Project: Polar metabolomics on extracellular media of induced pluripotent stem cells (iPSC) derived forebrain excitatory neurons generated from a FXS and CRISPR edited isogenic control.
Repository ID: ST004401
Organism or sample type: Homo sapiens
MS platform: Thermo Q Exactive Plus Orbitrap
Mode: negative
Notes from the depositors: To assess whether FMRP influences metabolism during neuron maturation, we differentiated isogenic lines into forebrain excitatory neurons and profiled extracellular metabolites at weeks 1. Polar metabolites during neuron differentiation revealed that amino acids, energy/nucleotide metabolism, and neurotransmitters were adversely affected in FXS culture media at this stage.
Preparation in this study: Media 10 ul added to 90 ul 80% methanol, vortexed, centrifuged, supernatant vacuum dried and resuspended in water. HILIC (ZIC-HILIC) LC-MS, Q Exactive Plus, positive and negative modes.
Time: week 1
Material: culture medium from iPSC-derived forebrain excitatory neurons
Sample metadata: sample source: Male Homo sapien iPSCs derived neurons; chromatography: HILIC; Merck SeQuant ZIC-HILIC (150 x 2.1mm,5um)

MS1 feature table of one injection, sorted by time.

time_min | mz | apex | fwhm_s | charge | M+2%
0.08 | 186.067 | 4.8e4 | 23 | - | -
0.08 | 94.037 | 4.5e4 | 13 | - | -
0.08 | 166.025 | 4.0e4 | 6 | - | -
0.11 | 126.055 | 3.8e4 | 16 | - | -
0.11 | 175.098 | 3.3e4 | 20 | - | -
0.11 | 213.186 | 3.1e4 | 12 | - | -
0.13 | 95.979 | 4.7e4 | 22 | - | -
0.16 | 117.020 | 1.6e5 | 7 | - | -
0.16 | 77.013 | 3.5e4 | 7 | - | -
0.16 | 96.959 | 3.1e4 | 6 | - | -
0.16 | 207.139 | 3.0e4 | 9 | - | -
0.16 | 178.081 | 2.9e4 | 15 | - | -
0.18 | 106.043 | 7.3e4 | 29 | - | -
0.18 | 130.929 | 5.1e4 | 44 | - | -
0.18 | 133.991 | 4.9e4 | 12 | - | -
0.18 | 163.070 | 3.6e4 | 6 | - | -
0.18 | 248.973 | 3.5e4 | 10 | - | -
0.21 | 157.086 | 3.7e4 | 15 | - | -
0.21 | 211.082 | 3.4e4 | 6 | - | -
0.23 | 71.012 | 4.6e4 | 18 | - | -
0.23 | 162.041 | 3.5e4 | 10 | - | -
0.23 | 82.960 | 3.3e4 | 7 | - | -
0.28 | 164.890 | 3.7e4 | 15 | - | -
0.30 | 117.020 | 1.7e5 | 6 | - | -
0.30 | 107.031 | 4.2e4 | 13 | - | -
0.30 | 153.066 | 3.9e4 | 12 | - | -
0.30 | 125.054 | 3.9e4 | 6 | - | -
0.30 | 198.041 | 3.6e4 | 13 | - | -
0.33 | 151.014 | 3.9e4 | 18 | - | -
0.33 | 207.052 | 3.3e4 | 6 | - | -
0.35 | 107.037 | 1.7e5 | 6 | - | -
0.35 | 186.041 | 5.7e4 | 33 | - | -
0.35 | 80.010 | 3.6e4 | 9 | - | -
0.35 | 220.146 | 3.0e4 | 6 | - | -
0.38 | 135.044 | 4.7e4 | 10 | - | -
0.40 | 208.062 | 5.5e4 | 13 | - | -
0.40 | 174.086 | 3.8e4 | 6 | - | -
0.40 | 103.029 | 3.4e4 | 12 | - | -
0.40 | 185.070 | 3.2e4 | 12 | - | -
0.42 | 117.020 | 1.7e5 | 7 | - | -
0.42 | 133.991 | 4.4e4 | 10 | - | -
0.42 | 168.041 | 4.0e4 | 6 | - | -
0.42 | 85.039 | 3.9e4 | 10 | - | -
0.42 | 123.038 | 3.7e4 | 6 | - | -
0.45 | 109.051 | 5.6e4 | 15 | - | -
0.45 | 192.041 | 5.0e4 | 6 | - | -
0.45 | 209.068 | 3.8e4 | 6 | - | -
0.50 | 213.186 | 4.1e4 | 6 | - | -
0.52 | 137.939 | 5.2e4 | 25 | - | -
0.52 | 216.052 | 4.8e4 | 36 | - | -
0.52 | 165.018 | 4.4e4 | 34 | - | -
0.52 | 163.025 | 3.9e4 | 10 | - | -
0.52 | 90.970 | 3.9e4 | 34 | - | -
0.52 | 80.010 | 3.6e4 | 10 | - | -
0.52 | 153.041 | 3.4e4 | 7 | - | -
0.52 | 92.974 | 3.2e4 | 15 | - | -
0.55 | 172.957 | 7.1e4 | 109 | - | -
0.55 | 103.998 | 3.3e4 | 7 | - | -
0.55 | 96.032 | 3.2e4 | 6 | - | -
0.57 | 155.045 | 6.1e4 | 28 | - | -
0.57 | 141.020 | 5.2e4 | 13 | - | -
0.57 | 85.003 | 5.0e4 | 13 | - | -
0.57 | 178.081 | 4.4e4 | 13 | - | -
0.57 | 112.003 | 4.3e4 | 25 | - | -
0.57 | 93.019 | 3.7e4 | 7 | - | -
0.57 | 126.055 | 3.6e4 | 7 | - | -
0.57 | 225.098 | 2.9e4 | 4 | - | -
0.59 | 134.046 | 2.8e5 | 15 | - | -
0.59 | 106.043 | 8.7e4 | 28 | - | -
0.59 | 122.024 | 8.0e4 | 119 | - | -
0.59 | 84.044 | 6.0e4 | 29 | - | -
0.59 | 153.066 | 5.5e4 | 25 | - | -
0.59 | 154.025 | 5.2e4 | 6 | - | -
0.59 | 163.050 | 4.8e4 | 13 | - | -
0.59 | 160.087 | 4.7e4 | 16 | - | -
0.59 | 151.014 | 4.5e4 | 15 | - | -
0.59 | 99.055 | 4.5e4 | 16 | - | -
0.59 | 192.077 | 4.4e4 | 25 | - | -
0.59 | 221.068 | 4.3e4 | 12 | - | -
0.59 | 233.068 | 4.1e4 | 4 | - | -
0.59 | 186.066 | 4.0e4 | 6 | - | -
0.59 | 128.071 | 3.2e4 | 9 | - | -
0.62 | 107.060 | 5.9e4 | 38 | - | -
0.62 | 167.045 | 4.0e4 | 7 | - | -
0.62 | 198.041 | 3.4e4 | 9 | - | -
0.62 | 185.070 | 3.0e4 | 7 | - | -
0.64 | 168.041 | 5.6e4 | 19 | - | -
0.64 | 192.088 | 5.4e4 | 17 | - | -
0.64 | 174.030 | 4.9e4 | 28 | - | -
0.64 | 143.070 | 3.7e4 | 34 | - | -
0.64 | 165.030 | 3.5e4 | 12 | - | -
0.64 | 106.075 | 3.4e4 | 7 | - | -
0.67 | 109.051 | 8.1e4 | 6 | - | -
0.67 | 206.068 | 5.1e4 | 38 | - | -
0.67 | 108.027 | 4.2e4 | 15 | - | -
0.69 | 82.048 | 3.5e4 | 7 | - | -
0.72 | 93.019 | 5.0e4 | 10 | - | -
0.72 | 174.086 | 4.8e4 | 16 | - | -
0.72 | 182.056 | 4.7e4 | 17 | - | -
0.72 | 133.991 | 4.5e4 | 10 | - | -
0.72 | 173.065 | 4.1e4 | 9 | - | -
0.72 | 103.998 | 3.8e4 | 6 | - | -
0.74 | 134.046 | 2.8e5 | 12 | - | -
0.74 | 117.020 | 2.0e5 | 15 | - | -
0.74 | 147.075 | 4.8e4 | 35 | - | -
0.74 | 194.056 | 4.5e4 | 6 | - | -
0.74 | 163.070 | 4.3e4 | 15 | - | -
0.74 | 92.974 | 4.1e4 | 9 | - | -
0.74 | 179.093 | 3.5e4 | 16 | - | -
0.74 | 99.925 | 3.5e4 | 31 | - | -
0.76 | 151.014 | 5.2e4 | 6 | - | -
0.76 | 186.067 | 4.9e4 | 6 | - | -
0.76 | 171.030 | 4.7e4 | 26 | - | -
0.76 | 163.014 | 3.2e4 | 7 | - | -
0.84 | 163.050 | 4.4e4 | 12 | - | -
0.86 | 84.044 | 5.3e4 | 28 | - | -
0.86 | 201.041 | 4.7e4 | 45 | - | -
0.86 | 214.092 | 4.5e4 | 16 | - | -
0.86 | 211.081 | 4.5e4 | 12 | - | -
0.86 | 192.041 | 3.2e4 | 10 | - | -
0.88 | 148.070 | 8.0e4 | 82 | - | -
0.88 | 164.057 | 7.2e4 | 19 | - | -
0.88 | 85.039 | 6.2e4 | 15 | - | -
0.88 | 186.067 | 6.2e4 | 17 | - | -
0.88 | 206.068 | 6.1e4 | 51 | - | -
0.88 | 199.098 | 6.0e4 | 106 | - | -
0.88 | 192.077 | 5.9e4 | 9 | - | -
0.88 | 103.029 | 5.9e4 | 12 | - | -
0.88 | 93.019 | 5.7e4 | 7 | - | -
0.88 | 192.088 | 5.4e4 | 6 | - | -
0.88 | 127.014 | 5.3e4 | 28 | - | -
0.88 | 136.998 | 5.3e4 | 32 | - | -
0.88 | 143.070 | 5.0e4 | 25 | - | -
0.88 | 208.062 | 4.9e4 | 7 | - | -
0.88 | 108.027 | 4.9e4 | 6 | - | -
0.88 | 171.030 | 4.7e4 | 10 | - | -
0.88 | 77.013 | 4.6e4 | 9 | - | -
0.88 | 112.998 | 4.3e4 | 10 | - | -
0.88 | 175.098 | 3.9e4 | 6 | - | -
0.88 | 185.070 | 3.9e4 | 12 | - | -
0.88 | 235.084 | 3.8e4 | 4 | - | -
0.88 | 238.092 | 3.5e4 | 4 | - | -
0.88 | 234.063 | 3.3e4 | 4 | - | -
0.88 | 232.120 | 3.1e4 | 7 | - | -
0.88 | 151.025 | 2.9e4 | 7 | - | -
0.91 | 124.039 | 4.8e4 | 20 | - | -
0.91 | 142.050 | 4.8e4 | 41 | - | -
0.91 | 204.052 | 4.8e4 | 13 | - | -
0.91 | 165.018 | 4.4e4 | 32 | - | -
0.91 | 163.025 | 4.2e4 | 9 | - | -
0.91 | 126.055 | 3.9e4 | 17 | - | -
0.93 | 109.003 | 8.6e4 | 12 | - | -
0.93 | 124.014 | 7.5e4 | 64 | - | -
0.93 | 94.037 | 5.0e4 | 16 | - | -
0.93 | 185.154 | 3.3e4 | 9 | - | -
0.96 | 168.077 | 4.9e4 | 6 | - | -
0.98 | 151.014 | 4.7e4 | 15 | - | -
0.98 | 133.991 | 3.3e4 | 6 | - | -
0.98 | 148.014 | 3.2e4 | 9 | - | -
1.01 | 136.039 | 4.0e4 | 10 | - | -
1.03 | 107.060 | 5.8e4 | 19 | - | -
1.03 | 164.890 | 3.1e4 | 7 | - | -
1.05 | 130.929 | 5.7e4 | 13 | - | -
1.05 | 220.101 | 5.0e4 | 42 | - | -
1.05 | 191.118 | 3.3e4 | 6 | - | -
1.08 | 73.016 | 8.5e4 | 118 | - | -
1.08 | 190.081 | 4.9e4 | 31 | - | -
1.08 | 157.086 | 3.9e4 | 19 | - | -
1.10 | 117.020 | 2.3e5 | 15 | - | -
1.10 | 127.014 | 3.5e4 | 7 | - | -
1.10 | 221.068 | 3.4e4 | 10 | - | -
1.10 | 204.077 | 3.3e4 | 6 | - | -
1.10 | 312.122 | 3.2e4 | 4 | - | -
1.13 | 134.046 | 2.8e5 | 25 | - | -
1.13 | 178.025 | 3.5e4 | 12 | - | -
1.15 | 99.055 | 5.3e4 | 22 | - | -
1.15 | 113.023 | 4.0e4 | 16 | - | -
1.15 | 167.045 | 3.9e4 | 7 | - | -
1.15 | 205.109 | 3.9e4 | 15 | - | -
1.18 | 149.071 | 6.9e4 | 52 | - | -
1.18 | 124.039 | 4.8e4 | 45 | - | -
1.18 | 181.072 | 4.1e4 | 12 | - | -
1.20 | 117.020 | 2.3e5 | 7 | - | -
1.20 | 76.987 | 8.4e4 | 23 | - | -
1.20 | 214.109 | 8.2e4 | 54 | - | -
1.20 | 176.093 | 7.6e4 | 29 | - | -
1.20 | 217.084 | 7.5e4 | 28 | - | -
1.20 | 131.060 | 7.2e4 | 118 | - | -
1.20 | 270.111 | 6.7e4 | 10 | - | -
1.20 | 141.020 | 6.6e4 | 19 | - | -
1.20 | 168.077 | 6.6e4 | 9 | - | -
1.20 | 192.077 | 6.3e4 | 13 | - | -
1.20 | 134.059 | 6.2e4 | 48 | - | -
1.20 | 186.067 | 6.1e4 | 6 | - | -
1.20 | 109.051 | 6.1e4 | 22 | - | -
1.20 | 163.050 | 6.0e4 | 34 | - | -
1.20 | 171.030 | 5.5e4 | 12 | - | -
1.20 | 160.087 | 5.3e4 | 35 | - | -
1.20 | 173.065 | 5.1e4 | 7 | - | -
1.20 | 182.056 | 4.9e4 | 17 | - | -
1.20 | 185.070 | 4.9e4 | 13 | - | -
1.20 | 174.086 | 4.8e4 | 36 | - | -
1.20 | 204.052 | 4.5e4 | 7 | - | -
1.20 | 194.056 | 4.4e4 | 32 | - | -
1.20 | 217.109 | 4.4e4 | 7 | - | -
1.20 | 163.025 | 4.3e4 | 13 | - | -
1.20 | 111.008 | 3.5e4 | 12 | - | -
1.20 | 165.066 | 3.4e4 | 6 | - | -
1.20 | 228.100 | 3.4e4 | 16 | - | -
1.22 | 90.970 | 5.3e4 | 76 | - | -
1.22 | 112.984 | 5.3e4 | 90 | - | -
1.22 | 123.038 | 5.0e4 | 45 | - | -
1.22 | 192.041 | 4.2e4 | 16 | - | -
1.22 | 147.075 | 3.9e4 | 16 | - | -
1.22 | 151.039 | 3.7e4 | 19 | - | -
1.25 | 103.029 | 6.9e4 | 7 | - | -
1.25 | 178.081 | 5.3e4 | 15 | - | -
1.25 | 174.049 | 3.3e4 | 9 | - | -
1.30 | 134.046 | 2.5e5 | 9 | - | -
1.32 | 135.044 | 5.4e4 | 38 | - | -
1.32 | 103.998 | 3.6e4 | 10 | - | -
1.35 | 106.037 | 5.7e4 | 9 | - | -
1.35 | 71.012 | 5.0e4 | 61 | - | -
1.35 | 167.045 | 4.2e4 | 6 | - | -
1.35 | 178.025 | 3.7e4 | 7 | - | -
1.37 | 163.069 | 6.0e4 | 36 | - | -
1.37 | 83.032 | 5.7e4 | 7 | - | -
1.37 | 93.019 | 5.4e4 | 17 | - | -
1.37 | 107.031 | 4.9e4 | 7 | - | -
1.37 | 192.088 | 4.8e4 | 26 | - | -
1.37 | 198.042 | 4.2e4 | 20 | - | -
1.37 | 185.070 | 3.5e4 | 6 | - | -
1.39 | 117.020 | 2.6e5 | 19 | - | -
1.39 | 113.023 | 3.6e4 | 6 | - | -
1.42 | 106.036 | 9.3e4 | 28 | - | -
1.42 | 176.093 | 7.7e4 | 36 | - | -
1.42 | 220.084 | 7.0e4 | 8 | - | -
1.42 | 188.082 | 6.5e4 | 17 | - | -
1.42 | 155.045 | 6.0e4 | 66 | - | -
1.42 | 107.060 | 5.8e4 | 38 | - | -
1.42 | 123.038 | 5.7e4 | 9 | - | -
1.42 | 208.062 | 5.5e4 | 9 | - | -
1.42 | 110.071 | 5.3e4 | 31 | - | -
1.42 | 179.093 | 5.3e4 | 9 | - | -
1.42 | 211.081 | 4.8e4 | 6 | - | -
1.42 | 197.046 | 4.8e4 | 12 | - | -
1.42 | 221.068 | 4.7e4 | 16 | - | -
1.42 | 94.037 | 4.4e4 | 39 | - | -
1.42 | 163.025 | 3.8e4 | 6 | - | -
1.42 | 213.097 | 3.6e4 | 7 | - | -
1.47 | 168.041 | 6.1e4 | 26 | - | -
1.47 | 192.041 | 4.4e4 | 9 | - | -
1.47 | 157.086 | 4.1e4 | 13 | - | -
1.47 | 165.019 | 3.4e4 | 7 | - | -
1.47 | 191.118 | 3.3e4 | 6 | - | -
1.49 | 139.006 | 5.5e4 | 31 | - | -
1.49 | 207.052 | 4.1e4 | 16 | - | -
1.52 | 103.998 | 4.0e4 | 9 | - | -
1.52 | 112.998 | 3.1e4 | 6 | - | -
1.54 | 106.036 | 8.5e4 | 9 | - | -
1.54 | 163.070 | 4.6e4 | 22 | - | -
1.54 | 93.019 | 4.3e4 | 25 | - | -
1.54 | 158.081 | 3.1e4 | 7 | - | -
1.56 | 175.025 | 6.5e4 | 51 | - | -
1.56 | 164.057 | 5.9e4 | 31 | - | -
1.56 | 214.092 | 5.4e4 | 20 | - | -
1.56 | 85.003 | 5.0e4 | 12 | - | -
1.56 | 123.038 | 4.4e4 | 10 | - | -
1.56 | 126.066 | 4.0e4 | 26 | - | -
1.56 | 77.013 | 3.8e4 | 6 | - | -
1.59 | 182.056 | 7.1e4 | 15 | - | -
1.59 | 153.066 | 6.3e4 | 25 | - | -
1.59 | 99.055 | 5.7e4 | 7 | - | -
1.59 | 151.014 | 5.4e4 | 45 | - | -
1.59 | 188.046 | 4.9e4 | 45 | - | -
1.59 | 151.039 | 4.7e4 | 13 | - | -
1.59 | 211.081 | 4.2e4 | 12 | - | -
1.59 | 166.025 | 4.1e4 | 15 | - | -
1.59 | 154.025 | 3.7e4 | 6 | - | -
1.59 | 227.057 | 3.7e4 | 7 | - | -
1.59 | 108.027 | 3.7e4 | 6 | - | -
1.61 | 195.067 | 7.4e4 | 102 | - | -
1.61 | 76.987 | 7.2e4 | 13 | - | -
1.61 | 215.068 | 7.0e4 | 112 | - | -
1.61 | 141.020 | 5.6e4 | 25 | - | -
1.61 | 174.086 | 5.0e4 | 10 | - | -
1.61 | 165.018 | 4.7e4 | 12 | - | -
1.61 | 204.052 | 4.3e4 | 20 | - | -
1.61 | 135.044 | 4.3e4 | 7 | - | -
1.61 | 148.014 | 4.0e4 | 16 | - | -
1.61 | 164.890 | 3.8e4 | 9 | - | -
1.64 | 106.043 | 1.1e5 | 28 | - | -
1.64 | 133.065 | 1.0e5 | 108 | - | -
1.64 | 106.044 | 9.6e4 | 10 | - | -
1.64 | 121.003 | 8.8e4 | 47 | - | -
1.64 | 119.048 | 7.3e4 | 20 | - | -
1.64 | 125.071 | 7.3e4 | 58 | - | -
1.64 | 83.032 | 7.3e4 | 23 | - | -
1.64 | 93.027 | 6.7e4 | 51 | - | -
1.64 | 180.041 | 6.0e4 | 38 | - | -
1.64 | 127.014 | 5.7e4 | 36 | - | -
1.64 | 112.003 | 5.4e4 | 20 | - | -
1.64 | 190.081 | 4.6e4 | 13 | - | -
1.64 | 188.065 | 4.2e4 | 15 | - | -
1.64 | 168.077 | 4.2e4 | 10 | - | -
1.64 | 163.025 | 3.9e4 | 7 | - | -
1.64 | 195.052 | 3.4e4 | 6 | - | -
1.66 | 106.036 | 7.5e4 | 10 | - | -
1.66 | 84.044 | 4.1e4 | 23 | - | -
1.69 | 142.050 | 4.4e4 | 22 | - | -
1.71 | 136.998 | 5.5e4 | 42 | - | -
1.71 | 185.154 | 3.3e4 | 6 | - | -
1.71 | 268.925 | 3.0e4 | 28 | - | -
1.73 | 197.046 | 3.2e4 | 6 | - | -
1.76 | 129.045 | 5.2e4 | 61 | - | -
1.76 | 95.979 | 4.2e4 | 15 | - | -
1.76 | 99.055 | 3.6e4 | 6 | - | -
1.76 | 80.010 | 3.0e4 | 12 | - | -
1.78 | 117.020 | 2.1e5 | 16 | - | -
1.78 | 199.081 | 5.5e4 | 9 | - | -
1.78 | 214.092 | 5.0e4 | 15 | - | -
1.78 | 71.012 | 4.6e4 | 22 | - | -
1.78 | 211.081 | 4.3e4 | 12 | - | -
1.78 | 109.051 | 4.1e4 | 10 | - | -
1.78 | 179.093 | 4.0e4 | 17 | - | -
1.78 | 165.030 | 3.6e4 | 10 | - | -
1.78 | 174.086 | 3.6e4 | 7 | - | -
1.81 | 206.068 | 5.0e4 | 10 | - | -
1.81 | 85.003 | 4.4e4 | 9 | - | -
1.81 | 153.066 | 4.2e4 | 9 | - | -
1.81 | 228.052 | 4.0e4 | 12 | - | -
1.81 | 245.079 | 3.8e4 | 6 | - | -
1.81 | 256.120 | 3.7e4 | 4 | - | -
1.81 | 160.014 | 3.6e4 | 7 | - | -
1.81 | 203.076 | 3.2e4 | 7 | - | -
1.83 | 397.227 | 4.9e4 | 10 | - | -
1.83 | 99.925 | 3.4e4 | 6 | - | -
1.83 | 92.974 | 3.4e4 | 13 | - | -
1.86 | 121.028 | 2.0e5 | 23 | - | -
1.86 | 353.201 | 1.3e5 | 9 | 1 | -
1.86 | 137.940 | 5.5e4 | 65 | - | -
1.86 | 99.055 | 4.5e4 | 9 | - | -
1.86 | 249.150 | 4.2e4 | 7 | - | -
1.86 | 309.175 | 2.7e5 | 10 | 1 | -
1.88 | 350.126 | 4.4e4 | 9 | - | -
1.88 | 123.038 | 3.9e4 | 12 | - | -
1.88 | 188.046 | 3.8e4 | 9 | - | -
1.88 | 275.169 | 8.1e4 | 9 | 1 | -
1.90 | 176.065 | 4.8e4 | 13 | - | -
1.90 | 149.071 | 4.1e4 | 6 | - | -
1.93 | 279.233 | 1.2e5 | 9 | 1 | -
1.93 | 249.186 | 1.2e5 | 9 | 1 | -
1.93 | 293.213 | 4.5e4 | 7 | - | -
1.93 | 447.135 | 4.5e4 | 7 | - | -
1.95 | 251.202 | 1.2e5 | 10 | 1 | -
1.95 | 297.244 | 6.6e4 | 10 | - | -
1.95 | 353.050 | 6.3e4 | 7 | - | -
1.95 | 115.039 | 5.9e4 | 118 | - | -
1.95 | 437.241 | 5.9e4 | 5 | - | -
1.95 | 277.217 | 5.5e4 | 7 | - | -
1.95 | 233.155 | 4.4e4 | 7 | - | -
1.95 | 255.088 | 4.2e4 | 10 | - | -
1.95 | 282.252 | 3.8e4 | 9 | - | -
1.95 | 249.153 | 3.7e4 | 4 | - | -
1.95 | 299.259 | 3.7e4 | 6 | - | -
1.96 | 269.212 | 1.1e5 | 11 | - | -
1.96 | 295.228 | 8.6e4 | 9 | 1 | -
1.96 | 530.103 | 4.8e4 | 4 | - | -
1.98 | 269.131 | 1.3e5 | 9 | 1 | 33
1.98 | 143.070 | 5.7e4 | 44 | - | -
1.98 | 268.069 | 4.6e4 | 6 | - | -
1.98 | 157.086 | 3.8e4 | 20 | - | -
1.98 | 494.145 | 3.8e4 | 7 | - | -
1.98 | 241.574 | 2.9e4 | 4 | - | -
2.00 | 129.055 | 1.2e5 | 73 | - | -
2.00 | 569.057 | 7.5e4 | 4 | - | -
2.00 | 223.028 | 6.6e4 | 13 | - | -
2.00 | 252.073 | 6.6e4 | 6 | - | -
2.00 | 248.973 | 6.6e4 | 3 | - | -
2.00 | 250.085 | 5.2e4 | 4 | - | -
2.00 | 249.078 | 4.3e4 | 7 | - | -
2.00 | 241.181 | 4.0e4 | 6 | - | -
2.00 | 255.196 | 3.9e4 | 4 | - | -
2.00 | 311.223 | 3.8e4 | 7 | - | -
2.00 | 267.197 | 3.8e4 | 6 | - | -
2.00 | 269.140 | 2.2e5 | 6 | - | -
2.02 | 104.024 | 2.3e5 | 6 | - | -
2.02 | 271.228 | 1.3e5 | 6 | - | -
2.02 | 76.987 | 1.1e5 | 7 | - | -
2.02 | 174.041 | 1.0e5 | 6 | - | -
2.02 | 79.956 | 6.0e4 | 9 | - | -
2.05 | 211.133 | 1.7e5 | 8 | - | -
2.05 | 490.111 | 1.6e5 | 16 | - | -
2.05 | 367.065 | 1.4e5 | 10 | - | -
2.07 | 104.254 | 3.0e5 | 6 | - | -
2.07 | 117.284 | 1.7e5 | 11 | - | -
2.07 | 241.072 | 1.7e5 | 9 | - | -
2.07 | 253.145 | 1.6e5 | 10 | - | -
2.07 | 97.162 | 1.6e5 | 10 | - | -
2.07 | 244.084 | 8.2e4 | 5 | - | -
